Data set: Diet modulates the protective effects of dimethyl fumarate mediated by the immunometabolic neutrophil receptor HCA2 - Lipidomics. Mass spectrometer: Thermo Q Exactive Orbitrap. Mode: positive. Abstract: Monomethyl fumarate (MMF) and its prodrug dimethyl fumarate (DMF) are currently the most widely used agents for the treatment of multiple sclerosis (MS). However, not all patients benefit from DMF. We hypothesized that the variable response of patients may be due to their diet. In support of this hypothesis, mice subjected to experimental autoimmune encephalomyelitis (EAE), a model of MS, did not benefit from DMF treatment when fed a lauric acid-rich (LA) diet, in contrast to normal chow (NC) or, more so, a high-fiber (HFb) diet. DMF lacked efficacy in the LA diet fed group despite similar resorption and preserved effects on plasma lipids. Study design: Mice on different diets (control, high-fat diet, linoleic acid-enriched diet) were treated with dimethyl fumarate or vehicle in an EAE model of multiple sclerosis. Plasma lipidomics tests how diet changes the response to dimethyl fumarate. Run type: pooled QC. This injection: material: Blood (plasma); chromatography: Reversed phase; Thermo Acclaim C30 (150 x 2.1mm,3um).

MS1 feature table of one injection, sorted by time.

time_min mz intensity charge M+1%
5.73 796.549 4.1e5 1 42
5.73 750.508 3.9e5 - -
5.73 915.351 3.8e5 - -
5.73 1153.742 3.4e5 - -
5.73 942.619 3.4e5 - -
5.73 870.317 3.2e5 2 86
5.73 848.554 2.9e5 - -
5.73 1199.111 2.7e5 - -
5.73 899.087 2.6e5 - -
5.73 801.583 2.6e5 - -
5.73 880.821 2.5e5 - -
5.73 921.601 2.3e5 2 70
5.73 1169.087 2.3e5 - -
5.73 1124.726 2.2e5 - -
5.73 1184.099 2.1e5 3 126
5.76 672.458 5.3e6 1 38
5.76 755.561 4.3e6 1 59
5.76 782.498 3.6e6 1 52
5.76 760.516 3.3e6 1 49
5.76 480.278 1.9e6 1 29
5.76 498.289 1.2e6 - -
5.76 850.485 1.2e6 1 44
5.76 776.580 8.6e5 1 49
5.76 918.473 8.4e5 1 50
5.76 855.565 5.8e5 1 53
5.76 462.267 5.4e5 - -
5.76 844.055 4.6e5 - -
5.76 820.547 4.5e5 - -
5.76 866.570 4.3e5 2 56
5.76 904.094 4.1e5 - -
5.76 986.461 4.0e5 - -
5.76 780.554 3.7e5 - -
5.76 893.339 3.4e5 - -
5.76 740.445 3.3e5 - -
5.76 910.596 3.2e5 1 52
5.76 822.567 3.1e5 - -
5.76 840.456 2.7e5 - -
5.76 1198.775 2.5e5 - -
5.76 838.559 2.4e5 - -
5.76 1140.409 2.3e5 - -
5.76 827.525 2.3e5 - -
5.76 915.604 2.3e5 - -
5.76 1185.105 2.2e5 - -
5.76 1149.482 2.2e5 - -
5.76 904.596 2.1e5 - -
5.80 1129.739 5.9e5 - -
5.80 866.319 5.2e5 1 63
5.80 778.016 4.7e5 - -
5.80 910.346 4.0e5 2 55
5.80 1061.698 3.6e5 - -
5.80 888.081 3.2e5 - -
5.80 878.082 2.8e5 2 73
5.80 900.093 2.7e5 - -
5.80 837.803 2.3e5 - -
5.85 360.323 4.9e6 1 23
5.85 606.449 4.4e6 1 38
5.85 697.658 2.0e6 - -
5.85 321.315 1.8e6 - -
5.85 695.510 9.7e5 1 36
5.85 1344.763 8.5e5 1 68
5.85 800.280 7.4e5 - -
5.85 628.431 7.3e5 1 39
5.85 942.955 5.3e5 - -
5.85 1366.746 5.3e5 - -
5.85 971.970 3.4e5 - -
5.85 1155.084 3.0e5 - -
5.85 881.324 2.9e5 - -
5.85 867.577 2.8e5 - -
5.85 1125.061 2.7e5 1 104
5.85 1228.796 2.7e5 - -
5.85 927.944 2.6e5 3 150
5.85 849.061 2.5e5 - -
5.85 899.840 2.4e5 - -
5.85 871.075 2.4e5 2 57
5.85 859.564 2.4e5 2 82
5.85 829.043 2.2e5 - -
5.85 1168.751 2.1e5 - -
5.85 870.066 2.1e5 - -
5.88 673.528 3.7e6 1 44
5.88 833.300 1.0e6 1 40
5.88 833.551 8.0e5 2 56
5.88 800.531 7.8e5 - -
5.88 844.557 7.4e5 2 52
5.88 855.313 7.0e5 2 63
5.88 822.042 5.6e5 2 123
5.88 957.295 5.4e5 - -
5.88 1075.370 4.2e5 1 64
5.88 856.068 3.9e5 2 80
5.88 877.326 3.8e5 1 85
5.88 309.278 3.4e5 - -
5.88 913.268 3.4e5 3 133
5.88 772.548 3.3e5 - -
5.88 1184.771 3.3e5 - -
5.88 898.590 2.6e5 3 147
5.88 1155.419 2.5e5 - -
5.88 1052.690 2.3e5 - -
5.88 888.835 2.3e5 2 142
5.88 1080.700 2.3e5 1 83
5.88 1169.423 2.3e5 3 155
5.88 1125.397 2.2e5 3 118
5.88 826.544 2.2e5 2 90
5.92 844.306 6.3e5 2 89
5.92 811.035 5.2e5 1 73
5.92 789.022 4.5e5 - -
5.92 778.769 4.2e5 - -
5.92 990.667 4.1e5 - -
5.92 1075.705 3.7e5 1 76
5.92 866.823 3.1e5 2 105
5.92 1140.744 2.3e5 - -
5.96 580.433 9.7e6 1 32
5.96 676.491 2.3e6 1 43
5.96 602.415 1.6e6 1 33
5.96 811.287 6.8e5 2 69
5.96 833.802 4.5e5 2 88
5.96 1076.039 3.4e5 1 61
5.96 881.830 2.7e5 - -
5.99 822.293 6.9e5 2 66
5.99 698.474 3.7e5 1 41
6.02 726.507 1.9e6 1 40
6.02 811.538 7.6e5 1 37
6.02 1047.360 4.7e5 - -
6.02 800.782 4.0e5 2 81
6.02 789.776 3.8e5 2 86
6.02 1062.372 3.3e5 - -
6.02 801.538 2.9e5 - -
6.02 666.497 2.9e5 - -
6.02 1008.666 2.8e5 - -
6.02 748.489 2.6e5 1 58
6.05 632.465 3.6e5 1 40
6.11 789.273 6.0e5 1 55
6.11 789.524 5.8e5 2 54
6.11 778.267 5.4e5 1 45
6.11 778.517 5.4e5 1 40
6.11 665.496 4.4e5 - -
6.11 1046.018 4.4e5 3 158
6.11 1047.696 4.3e5 1 32
6.11 801.034 3.7e5 - -
6.11 1048.031 3.5e5 - -
6.11 1062.034 3.1e5 - -
6.11 562.450 2.3e5 - -
6.11 1062.708 2.2e5 - -
6.13 780.554 1.0e6 1 46
6.13 1016.668 7.7e5 3 153
6.13 1031.343 6.6e5 3 145
6.13 767.261 5.3e5 2 58
6.13 756.254 4.0e5 2 51
6.13 767.009 3.5e5 2 128
6.13 1060.693 3.4e5 3 151
6.13 978.646 2.6e5 3 124
6.13 744.996 2.4e5 1 47
6.13 884.252 2.2e5 - -
6.13 1037.345 2.1e5 3 134
6.13 475.297 2.1e5 - -
6.17 1001.993 9.7e5 3 140
6.17 649.528 7.8e5 1 40
6.17 745.247 3.0e5 2 51
6.17 671.510 2.7e5 1 40
6.17 1007.995 2.3e5 3 108
6.20 702.507 8.5e6 1 44
6.20 724.489 1.1e6 1 41
6.20 987.318 1.0e6 3 162
6.20 779.021 2.8e5 2 76
6.20 792.477 2.8e5 1 37
6.20 756.003 2.8e5 2 135
6.20 734.492 2.1e5 - -
6.23 972.643 1.0e6 3 157
6.23 745.499 2.6e5 - -
6.23 777.583 2.5e5 - -
6.23 963.972 2.4e5 3 124
6.23 949.297 2.1e5 3 144
6.25 661.528 1.9e6 1 43
6.25 774.565 1.0e6 1 52
6.25 957.967 9.8e5 3 150
6.25 944.296 7.5e5 - -
6.25 683.510 5.5e5 1 46
6.25 606.476 5.0e5 1 34
6.25 796.549 3.4e5 1 50
6.25 693.555 2.9e5 1 37
6.25 734.241 2.1e5 2 66
6.29 974.991 3.5e5 - -
6.29 806.572 2.2e5 1 56
6.29 699.544 2.2e5 1 45
6.32 974.656 5.4e5 - -
6.35 959.308 6.7e5 3 96
6.35 974.320 6.6e5 1 27
6.35 852.555 3.7e5 1 54
6.35 725.560 3.6e5 1 42
6.35 706.547 3.1e5 1 40
6.35 585.413 3.0e5 - -
6.35 776.865 2.7e5 - -
6.35 526.483 2.1e5 - -
6.38 943.292 8.9e5 3 152
6.38 928.617 8.2e5 3 143
6.38 913.941 6.5e5 3 154
6.38 944.633 5.6e5 3 96
6.38 899.266 5.2e5 - -
6.38 1138.758 4.7e5 1 78
6.38 850.253 3.3e5 1 80
6.38 1143.711 3.1e5 1 76
6.38 761.855 2.1e5 3 115
6.41 686.183 5.3e5 1 60
6.41 914.946 5.3e5 - -
6.41 1358.781 3.7e5 1 69
6.41 1159.686 3.7e5 1 68
6.41 664.492 2.2e5 - -
6.43 691.539 1.3e6 1 42
6.43 752.523 8.1e5 1 46
6.43 899.935 6.0e5 1 44
6.43 713.521 3.7e5 1 32
6.47 930.294 4.6e5 1 19
6.49 856.514 3.5e5 1 57
6.49 626.216 2.6e5 1 59
6.52 576.466 1.2e6 1 34
6.52 914.611 8.3e5 1 44
6.52 620.430 7.7e5 1 36
6.52 899.601 7.7e5 1 35
6.52 722.534 4.7e5 - -
6.52 598.448 4.7e5 1 38
6.52 869.915 3.1e5 3 133
6.52 930.631 2.9e5 - -
6.52 558.455 2.4e5 1 33
6.52 687.544 2.4e5 1 45
6.55 884.590 4.2e5 3 141
6.55 900.270 4.1e5 1 47
6.55 915.282 4.0e5 3 92
6.57 592.471 8.4e5 1 35
6.57 850.537 2.6e5 1 61
6.57 885.931 2.3e5 - -
6.59 479.371 4.5e6 1 30
6.59 828.555 1.9e6 1 53
6.59 935.754 7.2e5 1 60
6.59 495.345 2.7e5 - -
6.62 594.450 2.0e6 1 33
6.62 712.534 4.3e5 1 32
6.62 616.432 3.8e5 1 36
6.62 567.439 2.2e5 1 42
6.65 717.555 2.2e6 1 44
6.65 447.345 8.4e5 1 29
6.65 739.537 5.7e5 1 38
6.70 566.455 1.3e6 1 32
6.70 1261.764 5.5e5 1 63
6.70 620.492 5.1e5 - -
6.70 835.904 2.4e5 3 123
6.72 469.329 8.2e5 1 32
6.72 1283.746 3.1e5 1 65
6.72 885.595 2.8e5 - -
6.75 878.570 2.5e6 1 59
6.75 693.528 2.4e5 - -
6.78 832.513 6.8e5 1 54
6.78 821.897 2.9e5 - -
6.81 855.908 2.7e5 - -
6.81 1023.701 2.3e5 2 105
6.84 599.428 4.9e5 1 44
6.84 821.228 2.8e5 3 146
6.86 728.522 2.2e6 1 46
6.86 802.593 6.9e5 - -
6.86 900.553 4.3e5 1 59
6.86 807.221 4.1e5 - -
6.86 1001.688 2.9e5 2 133
6.86 846.561 2.1e5 - -
6.90 772.548 2.6e6 1 50
6.90 765.512 2.0e6 1 45
6.90 794.530 8.5e5 1 39
6.90 638.451 8.0e5 1 34
6.90 806.886 6.3e5 1 12
6.90 512.467 6.2e5 1 34
6.90 901.488 5.6e5 1 37
6.90 750.504 4.7e5 1 47
6.90 979.674 4.5e5 2 91
6.90 969.474 3.8e5 1 50
6.90 1372.060 3.7e5 - -
6.90 755.486 3.5e5 1 46
6.90 817.642 3.4e5 1 61
6.90 710.517 3.3e5 - -
6.90 469.364 3.2e5 - -
6.90 1037.462 2.3e5 - -
6.90 782.500 2.3e5 - -
6.93 800.519 5.3e6 1 50
6.93 822.563 9.4e5 1 51
6.93 868.507 8.6e5 1 45
6.93 791.876 6.7e5 3 103
6.93 713.498 6.0e5 1 57
6.93 808.586 4.7e5 - -
6.93 657.532 3.7e5 - -
6.93 1535.875 3.0e5 - -
6.93 816.493 2.5e5 - -
6.93 675.592 2.5e5 - -
6.98 783.592 1.5e6 1 50
6.98 788.546 1.1e6 - -
6.98 810.527 1.0e6 1 52
6.98 804.612 6.2e5 - -
6.98 480.277 5.3e5 - -
6.98 766.566 4.3e5 - -
6.98 1518.853 3.0e5 1 72
6.98 786.598 3.0e5 - -
6.98 855.239 2.4e5 1 70
7.02 608.464 2.7e6 1 38
7.02 1210.812 1.8e6 1 78
7.02 1215.766 9.9e5 1 93
7.02 748.548 8.6e5 - -
7.02 630.446 8.2e5 - -
7.02 777.869 7.1e5 - -
7.02 521.380 6.6e5 - -
7.02 777.200 5.5e5 1 68
7.02 957.658 4.6e5 2 86
7.02 641.415 4.1e5 - -
7.02 1232.746 4.1e5 - -
7.02 498.287 3.8e5 - -
7.02 1226.807 2.3e5 - -
7.04 876.550 1.1e7 1 55
7.04 1394.775 8.0e6 1 75
7.04 1389.820 5.0e6 1 79
7.04 768.475 1.7e6 1 56
7.04 1416.756 1.5e6 1 84
7.04 944.537 1.3e6 1 54
7.04 719.873 9.5e5 2 57
7.04 599.502 8.5e5 1 43
7.04 762.526 7.8e5 3 114
7.04 716.461 6.9e5 1 51
7.04 1484.743 5.4e5 1 87
7.04 1354.780 4.5e5 - -
7.04 936.146 4.1e5 - -
7.04 770.531 3.1e5 1 59
7.04 836.461 2.9e5 - -
7.04 881.514 2.7e5 1 72
7.04 1504.032 2.6e5 - -
7.04 1134.770 2.5e5 2 96
7.04 1016.652 2.1e5 - -
7.09 826.534 1.1e7 1 54
7.09 705.553 3.4e6 1 43
7.09 894.521 1.3e6 1 54
7.09 727.535 9.4e5 - -
7.09 892.524 5.2e5 - -
7.09 842.508 5.2e5 1 61
7.09 1070.652 4.4e5 - -
7.09 879.559 4.1e5 - -
7.09 1356.795 3.5e5 - -
7.09 1482.043 2.9e5 - -
7.09 962.509 2.5e5 - -
7.09 1554.046 2.5e5 - -
7.13 791.527 2.5e6 1 36
7.13 798.563 2.1e6 1 60
7.13 874.555 1.8e6 1 51
7.13 1424.090 8.6e5 1 87
7.13 739.513 8.1e5 1 59
7.13 859.516 7.9e5 1 40
7.13 664.467 7.8e5 - -
7.13 820.545 7.8e5 1 37
7.13 494.565 7.7e5 1 50
7.13 896.534 6.9e5 1 49
7.13 1527.082 6.2e5 1 88
7.13 1401.038 6.2e5 1 85
7.13 927.501 5.6e5 - -
7.13 1427.049 4.5e5 - -
7.13 683.547 3.8e5 - -
7.13 777.581 3.5e5 - -
7.13 995.489 3.2e5 - -
7.13 980.634 3.2e5 2 79
7.13 959.123 2.4e5 - -
7.13 1090.523 2.4e5 - -
7.13 724.835 2.3e5 - -
7.13 804.630 2.3e5 - -
7.16 726.503 9.2e6 1 44
7.16 747.849 7.8e5 3 116
7.16 719.568 5.6e5 1 42
7.16 935.646 4.6e5 1 55
7.16 742.477 4.5e5 1 27
7.16 808.513 3.4e5 - -
7.16 913.629 2.8e5 2 107
7.16 1068.540 2.6e5 - -
7.16 1091.746 2.6e5 - -
7.16 741.551 2.3e5 - -
7.16 647.502 2.2e5 - -
7.21 794.491 1.4e6 1 38
7.21 634.479 9.6e5 1 43
7.21 1169.714 8.4e5 1 68
7.21 1430.834 7.3e5 1 73
7.21 880.583 6.1e5 1 59
7.21 1452.816 4.9e5 1 85
7.21 1477.069 3.1e5 - -
7.21 597.486 3.0e5 - -
7.21 1580.062 2.4e5 - -
7.25 1105.695 7.8e5 - -
7.25 733.174 7.4e5 3 114
7.25 792.492 6.6e5 1 57
7.25 1153.718 5.4e5 - -
7.25 1083.713 4.6e5 1 93
7.25 1069.733 4.2e5 - -
7.25 834.475 3.3e5 - -
7.25 1530.049 3.1e5 1 79
7.25 1191.698 3.1e5 - -
7.25 1265.731 3.0e5 - -
7.25 958.620 2.4e5 - -
7.25 813.585 2.3e5 - -
7.28 844.505 2.9e6 1 54
7.28 694.523 1.1e6 1 49
7.28 718.498 7.8e5 3 121
7.28 754.466 5.9e5 - -
7.28 912.491 5.7e5 1 45
7.28 754.594 4.1e5 - -
